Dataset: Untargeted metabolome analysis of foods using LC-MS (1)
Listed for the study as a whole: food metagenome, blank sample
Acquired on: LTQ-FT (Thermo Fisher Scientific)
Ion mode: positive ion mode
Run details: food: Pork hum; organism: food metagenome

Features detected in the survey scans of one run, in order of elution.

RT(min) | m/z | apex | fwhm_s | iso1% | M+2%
32.16 | 962.243 | 4.6e4 | 36 | - | -
32.23 | 460.579 | 9.2e4 | 28 | - | -
32.23 | 770.736 | 8.8e4 | 14 | - | -
32.23 | 223.107 | 7.9e4 | 19 | - | -
32.23 | 673.217 | 4.5e4 | 95 | - | -
32.23 | 613.691 | 3.2e4 | 33 | - | -
32.31 | 559.292 | 5.0e4 | 33 | - | -
32.31 | 677.019 | 4.0e4 | 46 | - | -
32.31 | 846.063 | 3.6e4 | 29 | - | -
32.39 | 837.924 | 2.3e5 | 56 | 101 | -
32.39 | 586.490 | 9.1e4 | 14 | - | -
32.39 | 733.114 | 7.4e4 | 42 | - | -
32.39 | 622.825 | 7.2e4 | 28 | - | -
32.39 | 295.165 | 7.2e4 | 15 | - | -
32.39 | 839.159 | 2.9e4 | 47 | - | -
32.48 | 580.312 | 1.8e5 | 28 | 88 | -
32.48 | 577.194 | 1.5e5 | 14 | - | -
32.48 | 850.407 | 1.4e5 | 24 | 67 | -
32.48 | 686.860 | 3.9e4 | 70 | - | -
32.56 | 554.076 | 1.1e5 | 14 | - | -
32.56 | 281.113 | 7.8e4 | 28 | - | -
32.56 | 554.277 | 7.8e4 | 28 | - | -
32.56 | 787.900 | 4.8e4 | 28 | - | -
32.63 | 267.134 | 1.7e5 | 23 | - | -
32.63 | 629.142 | 1.6e5 | 23 | - | -
32.63 | 598.788 | 1.6e5 | 23 | - | -
32.63 | 470.466 | 1.5e5 | 18 | - | -
32.63 | 470.266 | 1.3e5 | 18 | - | -
32.63 | 470.666 | 1.2e5 | 18 | - | -
32.70 | 588.333 | 1.0e5 | 18 | - | -
32.70 | 622.324 | 9.0e4 | 56 | - | -
32.70 | 542.668 | 6.9e4 | 23 | - | -
32.78 | 237.123 | 1.8e5 | 23 | - | -
32.86 | 553.299 | 9.6e4 | 19 | - | -
32.94 | 599.532 | 1.7e5 | 14 | - | -
32.94 | 599.131 | 1.2e5 | 14 | - | -
32.94 | 486.291 | 1.1e5 | 23 | - | -
32.94 | 622.250 | 1.0e5 | 18 | - | -
32.94 | 748.913 | 9.5e4 | 36 | - | -
32.94 | 483.719 | 3.5e4 | 32 | - | -
33.09 | 499.287 | 1.9e5 | 18 | - | -
33.09 | 646.316 | 1.8e5 | 13 | - | -
33.09 | 589.326 | 1.7e5 | 22 | - | -
33.09 | 611.952 | 7.3e4 | 27 | - | -
33.16 | 515.763 | 2.0e5 | 27 | - | -
33.16 | 589.123 | 1.9e5 | 18 | - | -
33.16 | 736.401 | 1.0e5 | 18 | - | -
33.16 | 516.972 | 8.1e4 | 49 | - | -
33.23 | 281.113 | 2.2e5 | 22 | - | -
33.23 | 437.421 | 2.1e5 | 18 | - | -
33.23 | 519.210 | 1.1e5 | 35 | - | -
33.23 | 750.202 | 1.0e5 | 142 | - | -
33.23 | 612.643 | 1.0e5 | 86 | - | -
33.23 | 556.714 | 9.5e4 | 18 | - | -
33.23 | 745.681 | 9.1e4 | 44 | - | -
33.23 | 563.834 | 7.8e4 | 40 | - | -
33.23 | 518.841 | 5.6e4 | 31 | - | -
33.23 | 690.529 | 5.2e4 | 35 | - | -
33.31 | 295.128 | 2.2e5 | 22 | - | -
33.31 | 409.187 | 1.9e5 | 17 | - | -
33.31 | 964.822 | 1.4e5 | 297 | - | -
33.31 | 562.070 | 1.2e5 | 251 | - | -
33.31 | 677.022 | 1.2e5 | 59 | - | -
33.31 | 562.952 | 1.1e5 | 127 | - | -
33.31 | 962.242 | 1.1e5 | 96 | - | -
33.31 | 748.635 | 1.0e5 | 50 | - | -
33.31 | 246.123 | 8.5e4 | 22 | - | -
33.31 | 1124.109 | 8.3e4 | 59 | - | -
33.31 | 561.192 | 7.5e4 | 73 | - | -
33.31 | 967.412 | 7.3e4 | 151 | - | -
33.31 | 847.069 | 5.4e4 | 40 | - | -
33.31 | 1122.346 | 4.6e4 | 82 | - | -
33.31 | 518.834 | 4.5e4 | 32 | - | -
33.38 | 901.427 | 2.3e5 | 26 | - | -
33.38 | 286.176 | 2.3e5 | 30 | - | -
33.38 | 743.874 | 1.5e5 | 22 | 102 | -
33.38 | 675.749 | 6.4e4 | 105 | - | -
33.38 | 613.691 | 5.0e4 | 40 | - | -
33.45 | 745.010 | 7.9e4 | 27 | 135 | -
33.52 | 531.685 | 2.2e5 | 14 | - | -
33.52 | 621.113 | 1.9e5 | 18 | - | -
33.52 | 787.382 | 1.5e5 | 22 | - | -
33.52 | 747.876 | 1.5e5 | 22 | - | -
33.52 | 664.100 | 1.4e5 | 14 | 104 | -
33.52 | 747.083 | 7.8e4 | 73 | - | -
33.59 | 958.438 | 9.0e4 | 23 | - | -
33.59 | 648.780 | 7.0e4 | 18 | - | -
33.67 | 636.819 | 2.3e5 | 24 | - | -
33.75 | 541.301 | 2.1e5 | 14 | - | -
33.75 | 675.874 | 1.8e5 | 14 | - | -
33.75 | 564.308 | 1.6e5 | 24 | - | -
33.75 | 902.429 | 1.6e5 | 28 | - | -
33.75 | 686.331 | 1.3e5 | 19 | - | -
33.75 | 686.775 | 7.9e4 | 14 | - | -
33.75 | 564.978 | 6.2e4 | 24 | - | -
33.83 | 629.313 | 2.3e5 | 28 | - | -
33.83 | 540.901 | 2.2e5 | 19 | - | -
33.91 | 601.319 | 2.2e5 | 38 | - | -
33.99 | 787.384 | 1.9e5 | 19 | - | -
33.99 | 524.503 | 1.7e5 | 14 | - | -
33.99 | 655.621 | 1.0e5 | 19 | - | -
33.99 | 743.872 | 4.8e4 | 28 | - | -
34.07 | 520.621 | 6.6e4 | 19 | - | -
34.15 | 648.276 | 2.0e5 | 23 | - | -
34.15 | 776.637 | 1.6e5 | 27 | - | -
34.15 | 621.712 | 1.1e5 | 18 | - | -
34.15 | 843.094 | 1.0e5 | 65 | - | -
34.15 | 710.373 | 1.0e5 | 41 | 66 | -
34.22 | 474.274 | 1.8e5 | 18 | - | -
34.22 | 776.383 | 1.4e5 | 22 | 89 | -
34.37 | 844.405 | 1.1e5 | 41 | 103 | -
34.45 | 548.255 | 2.0e5 | 27 | - | -
34.45 | 730.360 | 9.3e4 | 36 | - | -
34.45 | 812.403 | 4.4e4 | 33 | - | -
34.52 | 830.387 | 1.1e5 | 33 | - | -
34.52 | 632.636 | 1.1e5 | 28 | 94 | -
34.60 | 462.581 | 2.0e5 | 28 | 82 | -
34.60 | 948.445 | 9.4e4 | 37 | - | -
34.60 | 673.363 | 4.7e4 | 19 | - | -
34.60 | 518.093 | 3.6e4 | 28 | - | -
34.68 | 675.318 | 1.9e5 | 23 | 120 | -
34.68 | 611.786 | 1.3e5 | 24 | - | -
34.68 | 651.642 | 9.2e4 | 19 | - | -
34.68 | 636.821 | 7.5e4 | 37 | - | -
34.76 | 610.981 | 1.5e5 | 14 | - | -
34.76 | 295.129 | 9.0e4 | 24 | - | -
34.84 | 611.317 | 7.3e4 | 19 | - | -
34.92 | 760.678 | 1.3e5 | 19 | - | -
34.92 | 655.324 | 1.1e5 | 28 | - | -
34.92 | 673.221 | 5.1e4 | 88 | - | -
35.00 | 748.637 | 7.0e4 | 42 | - | -
35.00 | 610.564 | 4.8e4 | 51 | - | -
35.07 | 666.863 | 1.8e5 | 18 | - | -
35.07 | 666.609 | 1.4e5 | 18 | - | -
35.07 | 967.426 | 1.2e5 | 32 | - | -
35.07 | 612.643 | 8.8e4 | 101 | - | -
35.07 | 613.697 | 5.0e4 | 37 | - | -
35.22 | 568.713 | 2.2e5 | 14 | - | -
35.30 | 295.129 | 2.2e5 | 23 | - | -
35.30 | 555.305 | 1.1e5 | 28 | - | -
35.46 | 800.266 | 2.0e5 | 27 | - | -
35.46 | 517.262 | 1.7e5 | 19 | - | -
35.46 | 694.514 | 1.6e5 | 32 | - | -
35.46 | 607.451 | 1.4e5 | 23 | - | -
35.46 | 607.699 | 1.4e5 | 23 | - | -
35.46 | 971.517 | 1.3e5 | 23 | - | -
35.46 | 971.717 | 1.2e5 | 18 | - | -
35.46 | 685.366 | 3.3e4 | 32 | - | -
35.53 | 962.241 | 1.1e5 | 68 | - | -
35.53 | 591.835 | 5.5e4 | 31 | - | -
35.68 | 517.717 | 1.0e5 | 54 | - | -
35.68 | 1277.591 | 6.2e4 | 26 | - | -
35.76 | 616.346 | 1.7e5 | 22 | - | -
35.76 | 543.549 | 1.7e5 | 17 | - | -
35.76 | 679.359 | 1.2e5 | 26 | - | -
35.76 | 686.372 | 8.3e4 | 22 | - | -
35.76 | 1122.355 | 7.6e4 | 40 | - | -
35.76 | 838.427 | 5.7e4 | 35 | - | -
35.83 | 604.298 | 1.5e5 | 26 | - | -
35.83 | 864.944 | 1.4e5 | 17 | - | -
35.83 | 525.271 | 7.2e4 | 44 | - | -
35.90 | 692.864 | 1.8e5 | 26 | - | -
35.90 | 712.371 | 1.4e5 | 17 | - | -
35.97 | 692.374 | 1.7e5 | 44 | - | -
35.97 | 808.416 | 1.1e5 | 17 | - | -
35.97 | 431.899 | 1.0e5 | 17 | - | -
35.97 | 762.402 | 1.0e5 | 22 | - | -
35.97 | 677.014 | 7.5e4 | 31 | - | -
36.04 | 683.373 | 2.4e5 | 35 | 37 | -
36.04 | 383.229 | 1.8e5 | 22 | - | -
36.04 | 1120.624 | 7.2e4 | 22 | - | -
36.11 | 543.538 | 1.9e5 | 17 | - | -
36.18 | 843.098 | 1.4e5 | 94 | - | -
36.18 | 276.134 | 7.8e4 | 18 | - | -
36.26 | 685.525 | 1.8e5 | 18 | - | -
36.26 | 477.302 | 1.1e5 | 18 | 68 | -
36.26 | 822.625 | 9.8e4 | 18 | - | -
36.34 | 816.722 | 9.6e4 | 22 | - | -
36.34 | 673.217 | 7.8e4 | 99 | - | -
36.34 | 516.972 | 7.5e4 | 105 | - | -
36.34 | 847.064 | 5.5e4 | 36 | - | -
36.34 | 324.208 | 4.3e4 | 92 | - | -
36.41 | 837.954 | 1.4e5 | 28 | - | -
36.41 | 718.389 | 1.3e5 | 28 | - | -
36.49 | 677.029 | 8.6e4 | 32 | - | -
36.57 | 875.413 | 1.7e5 | 27 | - | -
36.57 | 684.360 | 8.9e4 | 23 | - | -
36.57 | 687.345 | 6.7e4 | 49 | - | -
36.57 | 561.629 | 3.9e4 | 37 | - | -
36.65 | 773.360 | 1.5e5 | 41 | - | -
36.65 | 959.667 | 1.2e5 | 67 | - | -
36.65 | 736.391 | 1.2e5 | 13 | - | -
36.65 | 562.949 | 1.1e5 | 112 | - | -
36.65 | 693.376 | 9.8e4 | 50 | - | -
36.65 | 561.194 | 8.7e4 | 99 | - | -
36.72 | 769.688 | 2.0e5 | 18 | - | -
36.72 | 857.922 | 1.8e5 | 18 | 107 | -
36.72 | 770.349 | 1.6e5 | 18 | - | -
36.72 | 1085.520 | 1.4e5 | 22 | - | -
36.72 | 962.245 | 1.1e5 | 84 | - | -
